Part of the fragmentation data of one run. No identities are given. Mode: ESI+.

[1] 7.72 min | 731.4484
184.075:550 264.851:57 313.232:61 315.288:63 333.306:61 337.091:176 339.057:69 359.104:69 377.256:64 415.252:72 429.237:66 451.206:60 459.196:57 483.901:59 490.332:60 551.398:71 578.512:59 706.467:59 729.452:93 729.491:70 729.905:57 731.446:999

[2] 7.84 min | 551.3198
89.066:698 133.082:630 182.078:562 183.223:524 197.081:640 209.134:485 237.197:475 254.884:485 266.221:543 277.180:640 298.303:591 304.162:718 313.208:504 325.164:562 338.116:397 345.156:543 449.238:368 477.236:368 489.338:456 495.246:572 549.310:999 549.478:553

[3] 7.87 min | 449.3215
93.067:162 110.098:270 152.085:139 163.064:255 203.167:150 217.132:135 223.119:116 233.071:212 275.168:204 303.233:189 310.182:216 337.275:127 339.275:174 399.308:189 404.280:162 430.321:154 430.382:147 432.380:150 446.213:170 446.295:166 447.303:123 449.328:999

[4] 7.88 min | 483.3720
187.030:44 199.101:46 199.144:39 241.146:45 296.194:30 324.088:46 352.021:34 356.264:58 363.131:34 363.324:45 378.233:31 395.336:49 398.347:33 422.366:55 423.350:44 464.391:34 465.354:33 466.318:74 480.384:36 481.211:37 481.344:265 483.379:999

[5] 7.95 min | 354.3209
83.081:489 99.059:562 113.046:166 157.122:593 163.063:843 219.182:395 225.113:427 227.119:427 314.280:572 316.193:354 331.297:999 331.683:114 332.135:270 332.310:708 341.865:635 350.304:395 354.323:780

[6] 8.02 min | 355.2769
104.849:135 113.074:368 118.076:308 131.029:383 135.116:428 138.823:135 146.082:451 163.147:488 168.969:135 186.142:135 222.057:999 235.223:188 264.179:315 312.331:391 313.300:255 331.271:556 331.301:984 332.267:473 332.306:639 353.207:255 353.234:188 353.365:180

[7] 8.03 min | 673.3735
115.068:111 175.140:142 194.080:96 234.193:111 235.140:99 251.175:90 271.206:96 303.073:99 312.010:101 313.208:90 318.188:105 397.368:92 407.204:448 411.225:94 447.286:103 515.248:122 544.406:107 556.447:88 617.301:272 653.406:99 671.469:217 673.376:999

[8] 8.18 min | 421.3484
91.051:226 124.092:214 159.113:180 177.167:188 180.991:750 189.003:191 195.098:203 195.119:188 199.154:234 205.159:325 242.210:184 255.209:207 259.214:249 269.228:467 284.120:214 293.104:253 377.220:199 382.221:379 395.214:218 402.345:272 403.302:203 421.348:999

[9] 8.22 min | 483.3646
98.984:84 115.047:88 153.089:55 159.159:26 181.118:94 188.131:51 281.256:38 283.260:55 299.264:45 301.253:46 303.174:55 359.194:84 393.311:45 423.357:35 427.322:46 429.303:55 463.306:52 480.360:58 481.280:39 481.337:283 481.377:176 483.361:999

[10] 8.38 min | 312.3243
88.864:11 102.094:34 111.104:28 163.149:39 169.081:16 171.082:12 186.829:12 189.155:32 191.070:36 200.203:27 229.195:31 237.224:34 307.978:31 312.326:999

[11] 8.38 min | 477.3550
97.056:147 135.122:133 149.136:136 150.139:180 155.110:183 165.131:147 167.108:165 183.110:147 189.178:144 270.225:174 271.237:197 291.212:189 327.258:121 373.205:124 377.360:236 383.379:206 439.348:186 447.325:153 459.384:136 475.386:136 475.440:112 477.353:999

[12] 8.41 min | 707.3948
117.095:160 127.111:70 157.126:100 175.124:84 176.138:68 193.169:69 233.159:85 236.166:86 251.025:81 315.028:67 337.105:157 365.066:81 365.142:354 366.134:90 407.081:69 425.301:73 468.271:94 501.172:67 575.192:90 653.347:73 705.422:84 707.401:999

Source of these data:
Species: Homo sapiens
Acquired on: maXis
Material: skin swab
Extract: 80% methanol
Clinical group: deceased
Method: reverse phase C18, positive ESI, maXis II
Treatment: decomposition of donor body outdoors
Dataset: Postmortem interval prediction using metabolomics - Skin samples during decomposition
